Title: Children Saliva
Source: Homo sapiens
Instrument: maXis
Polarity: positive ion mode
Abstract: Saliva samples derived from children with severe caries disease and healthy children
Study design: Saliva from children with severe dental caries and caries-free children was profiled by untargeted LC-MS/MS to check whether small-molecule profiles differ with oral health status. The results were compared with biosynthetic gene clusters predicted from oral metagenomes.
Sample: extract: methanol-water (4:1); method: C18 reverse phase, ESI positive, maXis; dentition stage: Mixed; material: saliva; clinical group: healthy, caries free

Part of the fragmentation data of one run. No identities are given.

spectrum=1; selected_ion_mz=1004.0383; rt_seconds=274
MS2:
129.049; 25,
143.056; 20,
169.025; 19,
186.929; 16,
496.880; 15,
807.799; 14,
834.028; 15,
944.000; 100,
944.985; 18,
946.017; 15,
949.869; 22,
972.454; 14,
982.743; 14,
987.831; 13

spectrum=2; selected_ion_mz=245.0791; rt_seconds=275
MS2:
167.022; 2,
186.111; 16,
187.023; 12,
204.005; 15,
226.199; 16,
245.080; 100

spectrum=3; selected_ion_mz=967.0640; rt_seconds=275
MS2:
136.078; 10,
223.160; 8,
310.011; 8,
319.936; 8,
324.928; 10,
456.815; 10,
565.958; 15,
706.782; 10,
790.998; 8,
877.445; 10,
910.602; 9,
922.016; 100,
923.036; 25,
954.659; 8

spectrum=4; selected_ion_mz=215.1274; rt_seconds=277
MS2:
88.972; 2,
105.056; 100,
132.886; 13,
151.099; 23,
154.966; 14,
161.128; 13,
163.129; 21,
172.969; 14,
184.098; 8,
191.940; 14,
199.102; 23

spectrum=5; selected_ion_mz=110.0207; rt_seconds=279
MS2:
81.934; 29,
90.949; 46,
98.917; 16,
99.949; 100

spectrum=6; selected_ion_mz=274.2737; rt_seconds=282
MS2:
88.072; 52,
167.013; 44,
197.151; 50,
199.136; 39,
254.246; 70,
255.248; 100,
272.075; 40

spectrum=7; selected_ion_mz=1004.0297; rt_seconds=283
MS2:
226.110; 13,
228.120; 15,
272.900; 12,
378.798; 13,
448.723; 13,
483.264; 12,
547.853; 15,
578.259; 12,
943.991; 100,
945.031; 11,
945.958; 15,
953.158; 12,
985.024; 12,
1002.500; 16

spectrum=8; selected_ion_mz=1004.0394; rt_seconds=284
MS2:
83.022; 19,
163.078; 15,
226.109; 21,
495.267; 12,
655.059; 14,
728.097; 15,
749.111; 15,
844.143; 17,
848.308; 12,
913.184; 16,
943.910; 12,
943.986; 100,
945.003; 25,
965.893; 13

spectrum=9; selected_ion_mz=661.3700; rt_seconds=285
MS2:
163.070; 44,
207.099; 76,
239.115; 17,
283.150; 91,
284.331; 15,
310.067; 17,
315.184; 15,
359.207; 16,
546.173; 16,
597.265; 18,
597.312; 29,
628.157; 17,
629.356; 100,
631.348; 15

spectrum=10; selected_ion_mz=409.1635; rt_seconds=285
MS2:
113.097; 28,
208.090; 16,
269.130; 22,
312.204; 14,
342.240; 18,
355.235; 20,
360.255; 19,
367.870; 25,
371.431; 20,
386.335; 26,
389.181; 14,
389.285; 13,
393.295; 19,
409.169; 100

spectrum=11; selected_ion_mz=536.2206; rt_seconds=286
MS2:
86.099; 16,
103.075; 20,
192.102; 66,
220.098; 51,
305.185; 100,
306.188; 18,
317.136; 42,
318.136; 15,
321.218; 15,
333.182; 60,
375.841; 17,
501.961; 14,
518.213; 28,
536.225; 80

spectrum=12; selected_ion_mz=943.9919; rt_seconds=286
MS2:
249.085; 12,
302.066; 9,
366.289; 9,
366.862; 9,
377.986; 10,
481.915; 11,
663.995; 13,
682.765; 13,
692.840; 9,
713.345; 9,
715.847; 11,
759.384; 12,
860.870; 13,
943.999; 100

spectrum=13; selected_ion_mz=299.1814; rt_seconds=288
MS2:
83.027; 28,
99.119; 16,
179.087; 20,
236.298; 5,
247.165; 16,
257.258; 23,
283.261; 17,
299.186; 100

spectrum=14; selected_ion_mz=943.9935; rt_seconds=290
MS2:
318.144; 18,
319.027; 12,
385.191; 8,
563.283; 15,
566.936; 11,
631.670; 12,
642.801; 12,
741.023; 10,
782.697; 7,
788.997; 12,
873.079; 12,
881.662; 13,
906.099; 10,
943.996; 100

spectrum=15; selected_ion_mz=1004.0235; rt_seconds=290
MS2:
220.969; 20,
250.947; 19,
365.008; 15,
425.109; 24,
432.838; 18,
538.214; 18,
576.801; 20,
627.866; 22,
830.055; 33,
863.828; 21,
943.996; 100,
944.994; 24,
986.017; 19,
1002.301; 19

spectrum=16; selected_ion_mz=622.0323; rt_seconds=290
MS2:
116.922; 8,
139.116; 7,
152.991; 7,
217.147; 6,
228.912; 12,
287.940; 9,
288.994; 7,
289.939; 6,
291.932; 6,
331.952; 8,
351.961; 7,
539.996; 13,
556.427; 8,
622.034; 100

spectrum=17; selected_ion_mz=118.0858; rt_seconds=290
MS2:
90.904; 15,
118.087; 100

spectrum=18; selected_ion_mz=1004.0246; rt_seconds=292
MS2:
84.907; 23,
187.948; 20,
228.118; 33,
286.943; 13,
465.879; 13,
536.952; 12,
576.947; 15,
590.791; 23,
744.918; 15,
770.963; 14,
902.942; 20,
907.469; 12,
943.994; 100,
944.988; 26

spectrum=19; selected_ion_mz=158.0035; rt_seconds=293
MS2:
106.989; 19,
116.976; 50,
117.956; 20,
125.014; 17,
139.969; 19,
141.087; 17,
158.004; 100

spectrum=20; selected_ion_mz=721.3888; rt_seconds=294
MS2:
177.091; 87,
207.095; 100,
209.115; 25,
253.144; 40,
283.147; 54,
330.193; 28,
346.190; 27,
359.211; 83,
657.338; 26,
659.356; 39,
686.944; 31,
689.387; 32,
690.355; 37,
703.415; 33

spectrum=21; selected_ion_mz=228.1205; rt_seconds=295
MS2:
127.110; 20,
178.989; 4,
179.831; 5,
187.136; 13,
188.970; 13,
209.099; 17,
210.902; 13,
217.008; 4,
217.117; 93,
218.032; 5,
228.124; 100

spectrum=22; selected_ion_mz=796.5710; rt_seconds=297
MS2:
376.259; 100,
377.264; 15,
378.262; 4,
394.270; 3,
421.316; 84,
422.317; 23

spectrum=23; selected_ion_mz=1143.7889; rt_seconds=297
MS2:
376.259; 100,
376.306; 9,
377.270; 15,
377.309; 9,
393.287; 58,
394.257; 5,
394.294; 9,
398.239; 20,
416.217; 7,
507.136; 5,
751.499; 9,
768.548; 15,
769.560; 8,
1103.401; 5

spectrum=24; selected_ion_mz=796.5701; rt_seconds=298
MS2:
201.129; 9,
376.261; 65,
376.309; 12,
377.266; 12,
421.316; 100,
422.317; 26,
423.323; 9,
440.236; 8,
467.032; 8,
571.151; 9,
585.395; 11,
629.837; 9,
660.073; 12,
744.111; 12

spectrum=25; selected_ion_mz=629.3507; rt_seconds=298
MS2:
177.086; 37,
207.108; 71,
208.104; 21,
236.106; 17,
241.816; 19,
271.011; 28,
283.153; 100,
309.111; 24,
315.179; 69,
447.029; 22,
451.125; 17,
455.122; 19,
569.881; 18,
609.034; 17

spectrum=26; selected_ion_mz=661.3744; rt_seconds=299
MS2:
163.073; 2,
177.088; 37,
207.099; 44,
208.107; 6,
239.126; 4,
253.140; 4,
283.150; 98,
284.153; 17,
301.163; 5,
315.177; 100,
316.180; 17,
359.210; 3,
629.350; 9,
630.337; 2

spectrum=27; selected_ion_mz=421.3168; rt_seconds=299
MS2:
177.089; 10,
195.138; 11,
207.135; 8,
293.139; 10,
293.188; 8,
302.187; 20,
325.872; 8,
337.213; 8,
376.257; 100,
376.800; 13,
377.208; 10,
377.266; 36,
378.267; 15,
421.314; 79

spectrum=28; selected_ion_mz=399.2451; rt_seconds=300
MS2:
202.109; 49,
214.961; 89,
225.142; 68,
255.126; 55,
262.094; 94,
274.904; 40,
275.143; 56,
320.849; 75,
333.221; 63,
335.221; 58,
352.862; 49,
376.121; 100,
378.004; 53,
380.308; 62

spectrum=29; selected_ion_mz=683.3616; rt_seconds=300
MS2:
115.959; 28,
334.897; 19,
337.169; 17,
389.129; 24,
391.995; 19,
417.134; 20,
451.511; 26,
481.400; 28,
501.003; 19,
546.272; 27,
560.076; 22,
575.612; 18,
632.951; 25,
683.358; 100

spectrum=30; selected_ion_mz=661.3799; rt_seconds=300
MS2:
177.084; 25,
178.090; 17,
207.099; 37,
262.000; 12,
283.115; 10,
283.151; 100,
287.827; 10,
315.175; 100,
317.196; 11,
338.033; 11,
340.894; 13,
548.024; 14,
548.991; 13,
617.037; 14

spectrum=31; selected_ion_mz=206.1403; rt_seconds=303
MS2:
83.086; 11,
145.095; 7,
166.983; 14,
169.061; 8,
170.116; 17,
186.992; 6,
188.127; 19,
206.141; 100

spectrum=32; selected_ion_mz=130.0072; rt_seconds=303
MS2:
106.992; 30,
110.006; 25,
111.115; 17,
113.063; 23,
120.021; 14,
130.008; 100

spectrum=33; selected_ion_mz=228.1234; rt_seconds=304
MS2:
100.959; 33,
223.061; 15,
228.120; 100

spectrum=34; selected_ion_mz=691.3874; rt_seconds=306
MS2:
177.090; 52,
207.099; 73,
283.150; 100,
284.155; 18,
313.167; 15,
315.178; 88,
316.180; 20,
345.188; 86,
346.180; 13,
346.203; 18,
359.198; 8,
551.275; 8,
627.328; 9,
660.364; 12

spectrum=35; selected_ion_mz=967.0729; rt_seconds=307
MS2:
184.975; 8,
226.101; 9,
279.202; 8,
308.847; 8,
319.931; 8,
451.957; 8,
588.983; 9,
678.111; 9,
747.313; 7,
790.001; 11,
864.997; 9,
922.010; 100,
922.997; 7,
924.012; 10

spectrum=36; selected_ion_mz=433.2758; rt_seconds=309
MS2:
119.084; 26,
135.080; 19,
177.089; 75,
207.103; 99,
283.155; 92,
284.097; 17,
284.152; 44,
301.156; 18,
325.200; 100,
329.195; 32,
359.215; 26,
368.032; 22,
401.251; 58,
415.218; 70

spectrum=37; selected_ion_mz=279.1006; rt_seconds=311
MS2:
115.074; 6,
135.080; 8,
219.081; 5,
223.173; 9,
236.946; 10,
279.099; 100

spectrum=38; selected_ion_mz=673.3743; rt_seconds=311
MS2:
177.088; 54,
178.093; 14,
207.099; 100,
208.103; 4,
253.139; 6,
283.151; 72,
284.156; 15,
359.204; 65,
360.209; 6,
377.215; 9,
409.156; 4,
437.192; 10,
528.114; 4,
673.377; 34

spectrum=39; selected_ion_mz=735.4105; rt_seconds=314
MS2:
177.088; 65,
207.098; 81,
208.103; 13,
253.138; 10,
283.151; 100,
284.154; 8,
329.194; 36,
359.202; 57,
360.210; 11,
377.212; 11,
378.217; 8,
673.368; 47,
703.382; 60,
704.377; 26

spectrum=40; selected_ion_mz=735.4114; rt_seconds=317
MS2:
177.089; 54,
207.099; 93,
254.148; 10,
283.151; 100,
284.154; 16,
290.877; 9,
343.170; 12,
359.205; 64,
360.215; 14,
377.206; 11,
673.378; 14,
703.387; 68,
704.391; 12,
705.386; 10

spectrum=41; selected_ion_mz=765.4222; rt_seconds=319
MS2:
193.120; 21,
253.139; 21,
283.148; 100,
284.153; 21,
329.192; 25,
359.204; 100,
389.218; 21,
412.000; 21,
413.010; 16,
685.434; 22,
691.140; 20,
704.388; 23,
733.393; 73,
734.398; 29

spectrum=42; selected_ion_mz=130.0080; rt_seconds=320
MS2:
101.062; 44,
130.007; 100

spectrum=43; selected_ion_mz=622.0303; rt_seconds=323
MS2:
113.056; 6,
174.976; 6,
201.982; 5,
204.975; 6,
257.135; 5,
269.935; 10,
290.907; 6,
393.972; 6,
413.980; 5,
475.985; 6,
538.055; 6,
540.007; 11,
558.031; 6,
622.028; 100

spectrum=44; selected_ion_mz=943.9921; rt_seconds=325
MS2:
283.000; 15,
343.124; 14,
422.022; 17,
426.774; 11,
493.811; 16,
500.129; 11,
651.921; 14,
708.884; 11,
864.767; 16,
877.800; 14,
887.105; 14,
897.059; 11,
907.059; 16,
944.001; 100

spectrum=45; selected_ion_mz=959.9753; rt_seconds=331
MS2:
207.096; 100,
208.108; 40,
237.106; 68,
249.144; 42,
269.172; 29,
283.151; 56,
465.048; 38,
510.871; 29,
542.871; 30,
553.300; 40,
597.233; 41,
700.609; 29,
957.949; 38,
959.961; 40

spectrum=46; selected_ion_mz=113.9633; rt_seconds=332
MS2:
95.022; 100

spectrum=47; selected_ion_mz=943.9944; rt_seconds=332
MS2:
326.820; 18,
380.006; 14,
452.798; 28,
521.849; 10,
636.578; 9,
666.759; 15,
722.595; 21,
730.860; 9,
844.717; 16,
850.021; 23,
862.999; 11,
909.049; 7,
910.138; 15,
943.984; 100

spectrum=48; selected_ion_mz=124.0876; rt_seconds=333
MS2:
92.525; 42,
124.087; 100

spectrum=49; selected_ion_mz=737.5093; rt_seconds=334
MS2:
168.957; 15,
199.189; 15,
276.100; 15,
286.932; 16,
333.237; 16,
345.034; 20,
347.904; 17,
351.191; 21,
403.774; 19,
447.771; 17,
564.949; 16,
708.942; 16,
718.024; 17,
737.501; 100

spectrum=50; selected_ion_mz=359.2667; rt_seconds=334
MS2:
113.035; 32,
155.104; 8,
165.135; 8,
172.137; 10,
251.239; 8,
256.228; 83,
257.236; 12,
291.207; 9,
299.232; 100,
300.235; 16,
307.108; 12,
317.025; 12,
342.249; 12,
357.277; 9

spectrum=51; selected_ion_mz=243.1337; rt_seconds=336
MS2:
85.103; 8,
137.140; 1,
173.154; 6,
215.142; 9,
226.180; 9,
236.981; 3,
243.136; 100

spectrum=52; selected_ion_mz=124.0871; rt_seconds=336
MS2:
113.965; 4,
119.959; 3,
124.086; 100

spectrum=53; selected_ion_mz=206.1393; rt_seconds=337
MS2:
102.051; 52,
170.954; 17,
188.120; 5,
206.140; 100

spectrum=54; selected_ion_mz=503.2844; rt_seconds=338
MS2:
75.044; 37,
163.069; 37,
177.063; 25,
177.090; 100,
207.096; 67,
253.140; 51,
283.151; 49,
301.155; 35,
315.174; 22,
316.950; 29,
359.196; 41,
359.223; 26,
419.011; 22,
469.189; 24

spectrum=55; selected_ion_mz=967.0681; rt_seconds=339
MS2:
321.944; 12,
399.087; 8,
566.955; 9,
674.893; 9,
728.016; 8,
789.986; 12,
790.999; 11,
921.918; 11,
922.011; 100,
922.170; 8,
922.219; 8,
923.009; 27,
923.147; 15,
924.000; 9

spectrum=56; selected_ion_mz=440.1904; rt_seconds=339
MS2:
136.922; 36,
155.106; 29,
177.128; 23,
186.996; 32,
195.143; 88,
204.915; 24,
206.005; 25,
212.972; 24,
226.951; 23,
284.106; 35,
334.123; 32,
383.251; 23,
401.135; 24,
440.189; 100

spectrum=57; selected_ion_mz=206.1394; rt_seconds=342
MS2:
102.047; 14,
165.136; 3,
166.938; 11,
170.114; 21,
188.142; 10,
206.141; 100

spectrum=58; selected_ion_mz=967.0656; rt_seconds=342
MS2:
450.839; 16,
483.068; 21,
504.987; 15,
551.073; 17,
593.247; 16,
604.926; 20,
677.984; 27,
747.417; 18,
749.134; 16,
791.019; 28,
869.373; 18,
887.318; 15,
917.962; 25,
922.001; 100

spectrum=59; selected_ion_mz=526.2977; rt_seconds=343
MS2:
159.124; 7,
177.111; 7,
189.062; 6,
191.085; 100,
192.086; 28,
207.092; 7,
223.123; 7,
253.139; 9,
255.134; 46,
272.157; 5,
327.938; 7,
336.950; 6,
348.989; 6,
412.098; 5

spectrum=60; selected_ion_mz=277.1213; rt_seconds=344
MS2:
137.094; 93,
149.013; 53,
149.035; 100,
193.130; 19,
193.158; 13,
199.927; 74,
211.988; 48,
234.133; 45,
248.081; 62,
257.269; 47,
275.206; 71

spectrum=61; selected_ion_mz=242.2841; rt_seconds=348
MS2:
137.106; 13,
159.040; 24,
183.174; 17,
186.015; 19,
186.108; 17,
242.281; 100

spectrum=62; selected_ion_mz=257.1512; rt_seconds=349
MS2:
97.096; 3,
111.116; 16,
148.025; 12,
149.089; 7,
199.085; 8,
211.201; 8,
217.033; 8,
217.894; 9,
219.211; 11,
232.861; 5,
239.200; 17,
257.148; 100

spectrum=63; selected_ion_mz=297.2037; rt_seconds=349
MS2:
125.101; 34,
197.049; 20,
211.202; 18,
217.205; 18,
235.168; 40,
237.219; 16,
241.139; 45,
254.273; 18,
257.152; 100,
258.149; 19,
275.164; 16,
295.112; 18,
295.220; 18,
297.200; 64

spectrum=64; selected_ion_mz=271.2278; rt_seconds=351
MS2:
95.087; 16,
121.099; 15,
123.114; 9,
137.129; 15,
139.109; 11,
189.166; 14,
191.084; 14,
194.196; 10,
207.220; 12,
217.190; 8,
235.197; 10,
236.212; 8,
253.216; 33,
271.224; 100

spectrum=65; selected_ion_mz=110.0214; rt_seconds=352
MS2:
86.999; 4,
89.506; 71,
98.514; 100,
99.513; 59,
100.015; 4

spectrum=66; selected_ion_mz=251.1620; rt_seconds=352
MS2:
95.084; 28,
111.142; 30,
147.115; 14,
156.972; 28,
179.114; 6,
192.850; 37,
195.100; 100,
196.104; 59,
207.207; 30,
216.192; 4,
225.221; 24,
226.916; 22,
251.166; 49

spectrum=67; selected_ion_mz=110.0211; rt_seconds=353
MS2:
89.507; 14,
98.513; 100,
100.011; 13,
102.015; 14

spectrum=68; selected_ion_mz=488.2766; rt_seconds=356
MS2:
177.032; 11,
177.087; 77,
206.020; 11,
207.096; 100,
208.100; 21,
239.123; 17,
253.145; 28,
269.133; 16,
283.153; 71,
285.164; 31,
315.186; 19,
359.205; 39,
377.214; 14,
380.191; 11

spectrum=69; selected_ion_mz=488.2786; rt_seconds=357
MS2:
75.044; 17,
139.078; 19,
164.071; 31,
177.086; 73,
178.080; 18,
207.097; 74,
253.139; 64,
269.140; 46,
283.152; 100,
315.178; 51,
359.206; 66,
381.155; 19,
387.063; 22,
404.228; 17

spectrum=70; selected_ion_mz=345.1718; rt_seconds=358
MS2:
158.973; 11,
178.981; 6,
180.866; 10,
185.153; 21,
209.185; 18,
267.151; 9,
289.211; 9,
304.100; 9,
309.205; 11,
325.252; 11,
328.292; 11,
343.182; 7,
343.260; 22,
345.170; 100

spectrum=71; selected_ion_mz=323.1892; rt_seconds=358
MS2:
96.054; 18,
99.103; 17,
136.990; 100,
138.983; 21,
154.999; 13,
193.089; 17,
211.885; 14,
237.184; 16,
262.054; 12,
271.027; 15,
302.175; 13,
316.943; 10,
321.236; 8

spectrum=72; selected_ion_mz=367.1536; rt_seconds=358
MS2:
93.071; 11,
113.063; 12,
125.031; 11,
216.974; 4,
253.139; 13,
271.130; 7,
348.279; 11,
365.121; 12,
365.261; 13,
367.153; 100

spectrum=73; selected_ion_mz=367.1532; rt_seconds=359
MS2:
114.091; 13,
198.959; 8,
214.099; 6,
236.973; 13,
239.127; 8,
250.808; 8,
254.048; 7,
273.204; 8,
309.122; 10,
327.195; 8,
343.151; 6,
365.134; 23,
365.304; 3,
367.149; 100

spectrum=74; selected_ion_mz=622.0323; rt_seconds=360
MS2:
191.959; 10,
229.920; 11,
247.930; 8,
267.085; 8,
290.934; 13,
340.189; 7,
393.966; 8,
475.988; 8,
494.200; 8,
532.158; 8,
539.999; 11,
619.219; 12,
620.225; 11,
622.032; 100

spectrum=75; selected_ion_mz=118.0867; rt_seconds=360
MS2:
118.087; 100,
118.122; 10,
118.161; 4

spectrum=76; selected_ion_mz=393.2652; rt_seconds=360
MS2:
120.969; 56,
169.075; 26,
207.096; 68,
214.929; 31,
242.973; 25,
283.153; 100,
313.752; 44,
323.187; 39,
334.948; 33,
357.243; 28,
359.199; 33,
371.216; 27,
372.023; 31,
391.170; 37

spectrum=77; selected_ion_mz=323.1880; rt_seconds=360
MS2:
85.099; 39,
100.121; 30,
136.989; 100,
200.799; 19,
214.009; 29,
264.002; 26,
293.024; 32,
321.236; 46

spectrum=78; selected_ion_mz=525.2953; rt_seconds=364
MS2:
177.086; 63,
178.087; 14,
207.097; 100,
253.143; 49,
283.154; 24,
284.148; 12,
300.318; 10,
305.243; 14,
329.191; 10,
359.145; 11,
359.201; 40,
449.131; 11,
453.295; 15,
458.046; 13

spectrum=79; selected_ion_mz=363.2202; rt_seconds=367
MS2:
85.098; 14,
86.106; 11,
105.001; 35,
159.006; 9,
169.197; 37,
177.021; 43,
195.030; 11,
241.216; 30,
266.811; 10,
291.200; 11,
316.180; 9,
319.301; 10,
345.212; 9,
363.224; 100

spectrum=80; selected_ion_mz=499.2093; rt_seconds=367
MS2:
187.022; 49,
253.890; 20,
254.034; 19,
262.096; 18,
311.201; 18,
329.063; 22,
331.020; 84,
369.138; 21,
394.802; 18,
443.259; 23,
444.173; 21,
483.174; 26,
496.852; 18,
499.203; 100

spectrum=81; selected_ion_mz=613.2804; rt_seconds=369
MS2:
175.117; 7,
281.077; 7,
301.139; 31,
333.201; 10,
335.124; 100,
335.173; 8,
335.214; 12,
336.128; 30,
337.131; 10,
345.201; 7,
384.803; 8,
442.021; 5,
496.260; 6,
535.013; 5

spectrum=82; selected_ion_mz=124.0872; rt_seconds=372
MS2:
96.077; 15,
124.086; 100

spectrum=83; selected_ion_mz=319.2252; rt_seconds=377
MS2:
198.101; 10,
207.180; 9,
247.951; 4,
259.051; 14,
281.827; 6,
283.195; 6,
306.115; 9,
317.216; 11,
319.224; 100

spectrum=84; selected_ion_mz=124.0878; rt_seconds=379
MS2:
84.064; 15,
107.071; 14,
124.086; 100

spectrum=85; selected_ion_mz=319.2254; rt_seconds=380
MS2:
136.086; 10,
161.130; 11,
228.033; 9,
265.246; 5,
277.165; 6,
278.116; 9,
279.201; 12,
317.221; 8,
319.224; 100

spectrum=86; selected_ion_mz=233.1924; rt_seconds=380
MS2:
101.060; 18,
173.082; 79,
178.998; 100,
189.156; 68,
190.024; 48

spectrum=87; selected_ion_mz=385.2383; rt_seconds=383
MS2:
82.943; 14,
93.071; 12,
145.035; 14,
247.242; 8,
263.201; 23,
283.146; 7,
289.927; 9,
292.276; 7,
324.325; 8,
328.273; 6,
360.224; 9,
361.238; 8,
365.168; 10,
385.241; 100

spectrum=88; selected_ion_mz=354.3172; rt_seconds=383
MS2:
99.061; 16,
107.071; 12,
133.092; 22,
190.951; 15,
227.161; 12,
253.156; 12,
265.069; 12,
318.323; 16,
327.177; 21,
331.307; 100,
332.302; 21,
337.273; 14,
349.306; 14,
352.350; 11

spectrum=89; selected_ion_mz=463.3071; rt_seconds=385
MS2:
85.094; 6,
202.998; 4,
210.989; 4,
213.971; 3,
273.012; 4,
327.191; 10,
332.237; 3,
341.254; 4,
430.304; 5,
443.276; 3,
453.809; 3,
459.117; 4,
463.301; 100

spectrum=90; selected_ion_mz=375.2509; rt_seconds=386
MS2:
77.003; 5,
100.111; 9,
123.011; 6,
273.187; 11,
295.200; 7,
302.183; 5,
311.931; 7,
315.950; 6,
332.928; 5,
335.173; 5,
357.263; 7,
373.233; 7,
373.327; 6,
375.249; 100

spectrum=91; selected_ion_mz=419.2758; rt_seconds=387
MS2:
97.060; 15,
113.067; 9,
163.001; 7,
292.236; 9,
297.252; 9,
341.267; 30,
357.814; 9,
366.304; 7,
376.666; 14,
381.130; 8,
383.000; 8,
401.264; 5,
409.749; 12,
419.278; 100
